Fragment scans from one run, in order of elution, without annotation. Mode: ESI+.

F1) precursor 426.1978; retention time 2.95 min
93.0509 191
110.0761 647
120.0834 228
129.1071 234
136.0780 201
153.1689 158
179.0920 158
186.1273 234
199.0747 181
217.1195 169
225.1017 164
262.1195 160
267.1063 430
269.1634 166
295.1058 999
310.1330 171
408.1829 306
426.1925 251

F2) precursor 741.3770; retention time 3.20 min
211.1455 238
228.1340 164
228.1697 350
229.1579 190
258.2846 169
302.1326 340
325.1902 513
396.2237 285
439.9827 197
440.2504 999
441.2468 448
495.2620 214
512.2722 238
513.2742 182
581.2929 197
609.2959 192
626.3119 333
627.3077 242

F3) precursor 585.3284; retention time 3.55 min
86.1010 179
129.1035 196
200.1404 215
202.0834 177
215.1361 177
229.1574 203
230.0784 999
230.1506 450
231.0780 180
272.1661 182
299.1578 165
300.1896 473
326.1359 180
343.1623 241
360.1882 218
428.2801 180
432.1620 224
529.3355 251

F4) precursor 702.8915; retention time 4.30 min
118.1036 106
145.1033 112
169.1346 125
187.1102 999
188.1137 109
201.1190 120
215.1344 106
230.1196 107
244.1680 109
349.1668 112
383.2352 119
411.3122 109
463.2675 120
471.2142 119
480.2871 151
482.2942 132
528.6287 112
548.7760 136

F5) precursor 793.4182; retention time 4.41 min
126.0219 243
305.9598 75
338.2651 75
444.1364 76
462.2677 183
463.2643 102
480.2781 999
481.2774 413
482.2753 160
498.2897 297
499.2883 112
500.2886 119
502.2490 80
514.2792 131
517.2993 90
533.3160 97
538.2778 497
539.2867 189

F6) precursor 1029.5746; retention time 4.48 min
128.0265 117
355.2623 93
462.2690 98
463.2679 110
478.2627 492
479.2600 149
480.2739 510
482.2763 111
496.2717 999
497.0481 102
497.2746 327
498.2872 160
500.2846 131
514.2831 223
515.2885 132
516.2978 92
517.3101 109
532.2866 114

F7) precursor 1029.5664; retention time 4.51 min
126.0269 147
209.0633 133
234.1981 143
367.1694 133
403.1680 143
462.2636 505
478.2558 299
480.2800 332
481.2838 183
496.2733 999
497.2717 246
498.2875 311
514.2821 320
516.2991 210
520.2720 156
558.2401 227
773.9761 145
1026.0831 143

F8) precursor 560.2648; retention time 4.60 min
86.1029 375
118.0711 194
195.0842 181
217.1331 171
245.1951 176
295.2560 174
302.2063 199
337.2483 455
339.2141 181
348.2386 169
357.0968 201
412.3284 171
418.3036 176
492.2789 315
516.1840 226
554.2451 234
558.2399 259
560.2656 999

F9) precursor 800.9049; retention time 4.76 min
330.2049 97
337.2534 175
460.8849 115
462.2641 999
463.2709 500
480.2776 567
481.2843 190
498.2857 459
499.2961 231
516.3007 453
517.2979 168
519.2726 128
520.2670 145
533.3298 165
534.3262 153
538.2784 253
538.3889 107
539.2798 122

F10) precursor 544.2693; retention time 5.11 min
107.0881 119
136.0797 105
139.0428 109
168.0969 117
184.0720 109
186.0081 113
239.0973 119
257.9591 123
307.2168 111
345.2108 107
369.2719 146
420.9178 133
424.6741 113
444.5352 113
458.0012 105
502.2385 107
524.2316 107
544.2676 999

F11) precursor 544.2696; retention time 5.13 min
93.0739 112
151.1143 134
161.0994 110
162.8704 116
224.1127 136
227.0894 112
251.0963 120
251.1768 116
291.1985 118
319.1771 142
345.2071 132
377.1364 128
427.3451 122
430.2017 146
454.2844 142
466.3343 114
477.4317 130
544.2659 999

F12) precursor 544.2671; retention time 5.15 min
120.0840 87
159.1189 116
177.1294 85
189.1660 87
209.0980 85
224.1542 97
250.1520 103
251.1717 85
345.6502 97
398.2423 99
459.3121 90
502.2426 91
510.2350 96
520.2261 147
534.6597 119
537.2229 110
542.2521 91
544.2647 999

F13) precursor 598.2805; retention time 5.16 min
135.1228 161
166.0592 164
177.1083 161
235.1110 292
266.1752 159
316.1527 199
321.2578 179
339.2706 190
355.2321 192
464.2830 999
465.2805 378
482.2933 166
518.1940 161
536.2113 166
538.2488 367
539.2589 210
556.2300 170
583.8139 157

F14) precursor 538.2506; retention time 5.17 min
80.0581 89
129.1060 97
135.0867 103
141.1035 99
145.0863 97
209.1037 97
245.1438 86
252.1461 103
354.2399 100
429.6902 97
487.2735 112
502.2289 200
502.2683 91
503.2230 119
520.2371 158
521.2380 122
536.2303 122
538.2497 999

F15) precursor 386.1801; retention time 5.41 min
124.9416 47
144.1302 56
149.9875 48
154.9478 54
158.9696 48
171.9301 47
174.1029 48
208.1363 54
210.0593 48
215.2304 54
217.1634 143
218.1653 144
233.0288 52
233.1902 999
234.1943 66
236.9382 54
250.0956 51
310.1434 46

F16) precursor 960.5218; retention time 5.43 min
141.0212 255
159.0330 190
163.0624 309
189.1662 156
221.1911 181
233.1863 165
321.0846 208
325.1084 237
383.3248 139
405.3549 161
412.3932 138
423.3606 760
424.3622 395
441.3719 999
442.3746 314
459.3931 196
599.3922 336
617.3902 138

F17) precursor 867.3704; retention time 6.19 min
132.1070 38
173.1390 40
209.1586 47
209.8635 40
222.8854 42
230.1068 39
385.2740 69
390.6665 49
412.0137 50
437.1980 82
453.1671 999
454.1719 383
455.1722 101
456.1693 47
496.8094 39
617.2479 39
671.3513 44
689.4940 39

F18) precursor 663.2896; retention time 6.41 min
126.9427 73
155.0132 120
161.1350 90
201.1248 124
211.0405 90
227.1778 75
229.0479 172
230.0468 80
280.1479 79
307.2207 80
337.2747 999
338.2757 139
361.2753 88
394.8567 80
437.1891 78
449.1454 112
457.2279 75
571.4367 75

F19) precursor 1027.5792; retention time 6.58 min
104.1094 264
361.2773 142
385.2755 436
487.0358 114
502.2925 612
503.2997 153
520.3391 990
521.3436 541
522.3431 345
524.2749 127
524.3635 110
525.2738 189
526.2935 999
527.2985 307
528.2983 194
542.3248 590
543.3187 297
548.2704 226

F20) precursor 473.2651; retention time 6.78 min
95.0924 131
113.0858 170
129.1015 143
136.9366 182
178.1123 153
195.0067 136
210.9722 172
219.1734 172
267.0989 146
313.2730 798
314.2729 167
353.2610 330
415.2178 232
431.7778 148
433.2299 999
434.2333 205
449.2136 167
467.2273 146

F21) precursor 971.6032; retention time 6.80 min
104.1146 54
184.0764 60
246.1469 44
309.1775 56
356.1915 49
387.6660 46
420.8030 60
459.2416 73
479.3091 47
487.8813 53
488.2538 44
496.0468 54
496.3365 999
497.3454 163
517.0734 44
518.3181 611
518.3807 53
519.3218 192

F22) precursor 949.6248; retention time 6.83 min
104.1117 97
105.1128 37
184.0746 179
209.9410 58
290.0969 42
313.1259 47
316.1795 43
335.2450 42
368.1837 39
495.9078 41
496.3380 999
497.3437 296
498.3417 59
498.4142 38
518.3153 219
519.3166 115
546.3656 37
628.5687 37

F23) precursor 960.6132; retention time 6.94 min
104.1102 64
184.0783 75
308.2963 58
339.2885 384
340.2907 93
462.2968 178
463.3045 118
480.3086 999
481.3107 368
481.3670 64
482.3147 71
482.3643 70
502.2959 62
522.3569 246
523.3571 89
524.2704 82
525.2849 54
544.3369 46

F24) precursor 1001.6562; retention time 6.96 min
45.9959 22
104.1122 101
184.0746 54
339.2792 26
485.2562 22
494.2872 26
496.3540 34
504.3436 43
522.3553 999
522.4419 34
523.3578 244
524.3552 64
544.3336 68
545.3422 53
568.3705 24
578.5383 25
605.3200 26
791.1995 26

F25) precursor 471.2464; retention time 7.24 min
54.9860 118
79.0564 94
86.0641 105
114.8747 127
121.0694 120
134.9887 200
176.1202 115
209.0174 98
211.7507 98
242.1032 111
294.1194 96
327.2928 115
337.2732 514
337.3385 156
378.2697 110
398.3175 110
453.2354 197
471.2448 999

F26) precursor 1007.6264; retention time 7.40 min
184.0761 52
310.3039 39
341.3019 233
342.3049 69
421.2715 37
464.3098 161
465.3162 42
482.3239 999
483.3279 320
484.3326 53
504.3010 72
505.3066 38
524.0633 34
524.3696 217
525.3722 65
526.2861 252
527.2912 107
528.2853 50

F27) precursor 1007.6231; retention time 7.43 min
184.0741 136
184.1015 82
206.2192 71
312.3210 76
341.3056 224
454.1420 66
464.3106 220
482.3226 519
483.3223 268
483.4135 79
484.3326 102
504.3088 161
524.3693 999
525.3704 414
526.2855 688
526.3585 110
527.2878 329
530.3615 68

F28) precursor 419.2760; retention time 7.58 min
95.0886 152
105.8945 119
107.0924 128
109.0659 107
119.0537 122
123.0469 210
136.0744 356
146.9816 115
155.0121 117
182.0817 111
213.1010 138
263.2402 130
315.1661 117
322.3064 117
339.2023 122
341.3033 132
345.1148 107
419.2745 999

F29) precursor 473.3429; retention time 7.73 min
107.0903 78
113.0055 60
120.9917 62
121.1033 58
139.0756 76
148.0946 69
166.0567 64
171.0840 73
207.1023 68
217.1213 63
257.1612 61
263.1406 71
283.1344 55
309.1919 62
316.1266 63
464.4558 56
466.1066 59
473.3449 999

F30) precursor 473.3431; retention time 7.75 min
85.1080 102
101.9354 109
109.1033 84
142.1256 96
145.1008 75
164.9368 92
167.0728 75
195.0667 100
213.0779 93
230.9459 87
266.1190 92
281.1846 77
295.1946 81
301.1258 78
317.1385 77
332.1082 105
356.2410 86
473.3441 999

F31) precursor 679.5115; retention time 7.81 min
75.9074 79
111.1225 72
184.0760 126
204.0902 77
287.1593 77
304.2576 74
320.8596 79
341.2558 96
341.3185 85
350.2689 128
351.2516 999
352.2528 134
353.2478 97
357.2401 86
359.2687 90
379.2770 86
383.1209 78
383.2143 114

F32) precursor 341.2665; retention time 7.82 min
79.0707 161
93.0759 128
95.0926 120
96.0915 118
115.9683 120
117.0754 142
132.0934 161
135.0846 137
159.1201 128
174.9434 144
181.0266 109
185.1336 128
222.0909 137
236.1681 113
285.1351 125
294.9387 113
300.2676 135
341.2672 999

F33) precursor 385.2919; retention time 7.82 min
93.0721 80
95.0885 56
117.0883 55
133.1074 62
145.1129 64
173.0999 53
181.1577 63
217.1919 63
273.7777 65
295.2255 59
303.2684 64
324.3274 62
327.0634 56
327.1173 55
360.3425 55
369.1250 73
375.6713 59
385.2920 999

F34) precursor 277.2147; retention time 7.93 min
60.0312 117
88.8673 152
93.0393 142
105.0758 152
117.0750 148
121.0345 235
123.1240 110
135.0774 102
144.9594 123
149.0251 999
150.0309 158
151.0824 106
162.1075 139
175.1192 102
176.0437 104
218.1035 110
258.1566 104
267.0566 160

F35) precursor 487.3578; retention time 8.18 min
97.9927 125
172.1178 131
189.1251 151
209.1182 113
239.0932 118
243.0322 136
265.1048 147
281.1544 113
295.1159 120
299.0732 151
305.3240 136
311.1489 113
339.2850 311
371.2607 127
445.2856 111
471.3097 134
485.4044 116
487.3598 999

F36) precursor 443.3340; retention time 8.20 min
86.1086 90
98.9932 88
105.0741 97
116.0776 78
140.0737 77
164.9305 132
173.9826 79
175.1066 90
182.0821 109
234.1869 84
237.1071 77
247.0280 87
301.2574 107
308.2426 81
362.3129 77
382.0946 90
387.3309 84
443.3349 999

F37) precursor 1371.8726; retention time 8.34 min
138.0580 34
144.0661 30
168.0739 33
186.0779 70
204.0882 149
325.0284 29
358.7408 31
365.1319 29
365.9947 49
366.1391 999
366.1942 53
367.1459 121
368.1452 38
571.9407 29
690.2346 72
703.1382 31
1018.3837 31
1168.8528 34

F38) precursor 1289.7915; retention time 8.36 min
59.0253 43
144.0659 62
184.0775 45
186.0795 79
204.0880 169
205.0878 97
272.7589 46
274.0177 44
289.7554 53
357.1195 44
366.1390 999
367.1444 303
368.1470 77
528.1915 82
646.4166 48
691.3640 58
746.5844 44
782.5400 41

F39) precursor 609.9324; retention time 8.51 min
104.1096 788
117.0897 389
175.1385 509
184.0751 944
186.1283 454
233.1816 362
279.1550 362
279.1934 380
313.1952 632
335.2960 385
353.2624 999
355.0661 412
363.2835 399
389.2542 385
447.2887 582
602.8716 426
607.4634 385
608.3329 532

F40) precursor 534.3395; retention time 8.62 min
122.1096 54
132.1071 54
197.0830 54
222.1155 132
223.0945 50
249.1505 50
273.0644 47
278.1716 56
308.2074 52
351.1718 50
363.1656 118
422.2154 225
423.2135 62
460.1354 55
478.2718 55
497.2729 76
525.8171 47
534.3415 999

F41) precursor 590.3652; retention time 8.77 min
89.0678 127
99.0480 208
111.0530 107
216.1406 254
231.1068 116
234.1481 242
239.1184 107
263.2112 113
277.1841 129
280.1552 224
292.2978 231
321.3715 115
385.1612 115
418.2157 170
478.2419 175
530.3425 294
531.3452 124
590.3654 999

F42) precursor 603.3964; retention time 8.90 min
168.1120 157
177.1282 236
181.0074 162
263.1704 162
273.2575 181
277.1719 169
305.1263 169
319.2618 236
374.2461 154
401.2545 179
409.2652 181
418.3030 174
431.2860 157
491.2716 256
522.4137 244
543.3743 480
544.3943 204
603.3973 999

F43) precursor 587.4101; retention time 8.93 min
155.8198 128
174.1384 117
177.1320 126
189.1256 137
199.1306 155
223.1167 124
234.1511 146
235.1240 179
273.1789 128
280.1509 377
306.1339 139
317.1786 119
333.2555 130
421.2556 287
467.4850 119
530.3425 225
543.4144 134
587.4091 999

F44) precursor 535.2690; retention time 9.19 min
83.0901 79
139.1143 78
143.1082 84
181.1092 85
264.2715 147
345.9126 82
423.1933 106
433.1874 93
435.2626 134
447.2102 113
448.2127 88
450.2868 94
462.2494 85
507.2710 259
507.3241 133
532.3684 82
533.3545 101
535.2709 999

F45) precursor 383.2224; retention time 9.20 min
81.0750 508
91.0086 534
113.0181 577
121.1030 526
133.1048 603
139.0052 500
143.0939 603
167.0725 594
181.1546 517
182.9866 508
205.0191 482
214.0914 560
214.2560 999
215.2563 474
221.1879 534
236.2042 482
242.2950 465
299.1107 517

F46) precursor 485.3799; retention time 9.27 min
93.0741 179
98.9885 124
122.0570 129
147.0832 148
155.0248 126
183.0432 122
192.1032 126
195.1263 126
201.0742 166
223.1055 129
233.1235 133
240.2333 118
312.2938 124
371.2234 124
420.3481 118
441.3483 148
447.3908 118
485.3843 999

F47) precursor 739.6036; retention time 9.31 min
110.0000 141
135.0823 143
163.0862 134
174.1056 124
184.0752 350
185.0795 122
191.1838 134
204.0914 130
304.2617 118
335.1364 122
372.1732 136
381.2966 999
382.2996 139
382.3448 134
414.2968 126
415.2481 117
613.4759 124
682.4688 132

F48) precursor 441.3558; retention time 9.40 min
107.0884 98
160.0090 102
166.1158 115
167.0337 128
167.0523 94
201.0683 109
227.2573 101
235.2098 114
273.1826 102
276.1377 94
298.2490 98
316.1482 96
325.1750 139
326.1185 94
342.3252 106
397.2794 94
439.5246 96
441.3560 999

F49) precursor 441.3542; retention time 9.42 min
100.0798 91
107.0947 104
109.1076 79
113.0586 111
125.0263 144
167.0335 147
184.8959 104
213.0971 147
239.9315 79
255.1575 83
312.3148 80
320.2299 89
328.1952 85
329.1954 107
351.1797 86
423.4244 91
424.3801 88
441.3554 999

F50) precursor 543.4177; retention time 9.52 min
121.0662 172
156.0686 172
161.0642 200
165.0559 341
183.0676 356
189.0678 159
201.0777 209
223.1021 148
230.8946 150
240.1189 291
258.1354 278
258.1761 163
279.1617 185
370.2569 413
482.3804 473
483.3940 167
495.3659 152
543.4243 999

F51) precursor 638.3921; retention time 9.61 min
166.0951 141
194.0914 200
211.0966 999
212.0980 194
249.1909 147
250.1048 128
253.1035 202
264.2781 139
267.2679 151
320.3179 139
323.2312 133
367.2650 137
394.1747 141
411.1422 164
465.2400 124
577.1902 135
577.3935 191
638.3918 191

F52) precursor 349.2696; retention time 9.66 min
86.0998 256
94.0680 134
96.0865 171
98.9891 149
104.1074 149
107.0925 210
109.0950 123
125.0043 611
132.8735 147
133.1050 145
134.9229 164
149.0834 129
184.0767 995
226.0602 129
230.1402 199
264.2703 999
265.2649 248
265.2853 138

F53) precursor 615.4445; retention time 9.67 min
153.8586 53
184.0802 54
238.1455 54
251.1216 54
254.1484 58
269.1563 50
274.1296 48
298.1803 52
311.2929 64
312.2976 104
314.3093 49
331.1815 50
340.2063 54
376.2029 50
388.2932 55
568.6124 49
570.4815 49
615.4447 999

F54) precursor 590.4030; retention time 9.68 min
109.1033 136
149.1416 140
153.0755 136
177.0900 126
181.0561 146
202.1125 118
299.1250 124
304.1897 126
311.3036 217
311.6613 140
391.3152 134
447.2890 134
478.2763 470
479.2858 116
480.2724 114
529.3508 114
588.5696 118
590.4006 999

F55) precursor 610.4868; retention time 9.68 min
90.0669 74
133.0865 73
183.0702 78
184.0754 153
246.7465 79
266.1387 120
289.1906 91
309.1956 75
311.2924 999
312.3005 159
394.2225 72
443.2580 74
465.3220 75
496.3135 78
521.5734 80
538.6481 92
607.4222 91
608.4104 73

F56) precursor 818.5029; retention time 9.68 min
184.0766 954
185.0803 290
282.2776 185
284.0014 276
286.1917 194
332.1865 201
354.3713 283
379.1698 175
392.2634 172
630.5546 168
636.6331 223
637.6403 168
656.6304 196
725.5705 172
758.4860 213
758.5340 340
816.4930 175
818.5096 999

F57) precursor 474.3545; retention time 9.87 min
87.0331 56
125.0617 55
137.1106 60
137.1369 59
141.0990 54
147.1215 61
153.0189 66
153.0567 104
155.0740 92
169.0908 75
171.0677 131
189.0213 54
223.0962 60
362.2281 517
363.2330 97
471.3283 56
471.3826 59
474.3529 999

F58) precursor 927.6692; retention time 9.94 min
337.2702 34
413.2618 72
414.2682 34
537.3928 999
538.3954 495
539.3896 122
540.3864 24

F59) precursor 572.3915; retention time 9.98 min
122.1007 83
123.0933 97
124.0933 99
137.0741 98
174.9906 82
179.0742 84
220.1341 85
230.1181 107
235.2494 85
239.0591 84
248.1281 195
266.1366 498
269.1434 88
317.1646 85
358.8195 82
460.2708 161
512.3708 141
572.3934 999

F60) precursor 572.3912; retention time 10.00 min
133.1096 170
149.0664 112
175.1164 130
202.1222 116
203.1058 114
220.1366 164
230.1169 97
239.0581 122
248.1299 340
266.1414 290
317.1621 129
348.1416 99
400.2410 191
460.2679 415
461.2718 135
512.3719 229
513.3704 176
572.3919 999

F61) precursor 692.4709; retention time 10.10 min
65.0813 112
113.0628 112
184.0744 222
285.1422 95
315.1420 106
354.3418 104
386.2246 147
396.2820 109
437.1694 93
498.3442 118
610.4719 156
632.4532 389
633.4470 154
634.4575 94
689.5157 170
689.5601 101
690.5227 254
692.4676 999

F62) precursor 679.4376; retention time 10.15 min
175.1377 179
195.1146 176
205.1370 174
237.0736 263
239.0938 535
264.9332 231
283.8438 179
293.1712 204
375.2315 179
423.2809 348
477.3109 676
478.3117 236
505.2775 195
553.4280 206
567.3159 223
617.4018 187
677.4262 364
679.4377 999

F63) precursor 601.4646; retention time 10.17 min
158.9648 110
177.1695 108
196.0018 110
224.1189 114
237.1069 110
263.1604 129
286.2238 133
314.1898 116
317.1884 133
330.1624 114
421.2548 142
431.2791 114
542.3828 108
545.4147 110
558.5096 140
559.4496 116
599.5004 112
601.4640 999

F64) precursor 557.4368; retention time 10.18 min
86.0975 44
89.0662 42
95.0934 40
195.1012 51
224.1457 45
239.0546 45
268.1270 48
277.1893 39
286.9171 52
313.7989 47
337.1411 53
341.1716 49
389.1911 45
431.4029 66
515.4092 46
518.4273 49
554.6360 51
557.4380 999

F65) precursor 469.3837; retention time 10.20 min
113.0013 108
181.0853 65
184.8847 58
193.1318 75
199.9901 60
217.1009 60
237.1066 59
254.2497 69
265.1438 75
292.2919 58
308.8461 81
325.1606 58
341.3005 64
347.1600 74
369.2490 58
380.2078 63
421.3299 99
469.3860 999

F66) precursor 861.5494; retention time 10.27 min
415.1747 999
416.1780 468
417.1740 142
471.2372 764
472.2399 379
527.3023 752
528.3010 390
563.2279 136
581.2389 351
582.2447 164
619.2894 213
620.2931 126
637.3029 277
638.3006 166
676.3486 205
731.4135 149
732.4136 136
861.5502 558

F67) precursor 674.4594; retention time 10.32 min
99.9088 243
167.1346 221
196.1104 204
237.0772 204
239.0928 347
250.1495 243
266.1388 276
293.1783 506
294.1376 688
296.1384 373
305.1929 208
312.1448 234
335.2165 298
335.2492 250
336.2205 282
391.2747 441
421.2513 516
674.4595 999

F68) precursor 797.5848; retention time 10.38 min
117.8554 146
118.1037 165
120.9746 153
152.0103 151
184.0266 151
184.0758 999
185.0831 239
249.1320 155
334.1645 275
337.2800 182
408.2361 198
458.2647 170
461.2752 158
494.2661 160
738.8713 153
755.4844 232
794.6211 148
797.5746 155

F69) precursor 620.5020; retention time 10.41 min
149.1029 161
167.1449 123
202.1352 144
222.0051 138
237.1191 144
247.2153 125
254.2926 136
264.2698 165
329.2131 132
491.2870 125
538.4478 146
573.4056 127
577.4396 161
604.4681 501
605.4839 187
617.4893 123
618.5069 132
620.5063 999

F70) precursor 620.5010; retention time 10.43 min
174.1055 109
224.1126 121
225.1136 115
233.1897 109
247.1337 109
265.1566 133
324.2458 158
448.2689 107
473.2883 121
486.0353 121
512.3748 123
522.3126 119
529.4009 113
575.4760 109
603.4872 181
604.4803 265
605.4758 119
620.5028 999

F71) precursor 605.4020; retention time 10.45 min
85.0382 167
148.9861 132
207.0605 153
222.9979 127
225.0778 278
226.0826 132
227.0873 175
279.2011 134
489.4283 123
490.3123 207
491.3199 135
492.3281 207
493.2769 224
545.3851 177
546.3820 134
602.4351 723
603.4413 584
605.4058 999

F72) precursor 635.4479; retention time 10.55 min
136.0913 190
177.1110 153
195.1786 164
198.0970 177
252.2705 190
259.1542 185
264.2752 219
303.2264 166
316.2539 180
337.1076 145
373.2131 156
383.2174 156
521.2979 386
574.5096 169
618.6114 169
631.0624 169
633.4364 605
635.4498 999

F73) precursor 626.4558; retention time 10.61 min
105.0024 74
164.9176 88
177.0923 69
178.0591 65
204.1021 147
224.8748 69
232.1348 999
233.1380 259
233.1894 67
290.2492 65
329.3710 66
362.9424 65
495.3432 73
610.4276 287
611.4179 97
612.4268 67
623.3731 118
626.4592 195

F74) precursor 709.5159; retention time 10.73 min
228.1126 159
318.1667 170
339.0861 149
487.3216 138
495.2677 179
551.3282 433
551.3985 155
552.3289 213
607.3964 538
608.3929 282
624.4897 136
647.4785 183
663.4529 999
664.4596 226
665.4637 172
688.4001 153
706.4763 273
707.4710 590

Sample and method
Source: Mus musculus
Mass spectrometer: maXis
Sample: sex: female; health: healthy; method: extraction ethanol-water (9:1); C18 positive ESI; extract: ethanol-water (9:1); genotype: germ free
Dataset: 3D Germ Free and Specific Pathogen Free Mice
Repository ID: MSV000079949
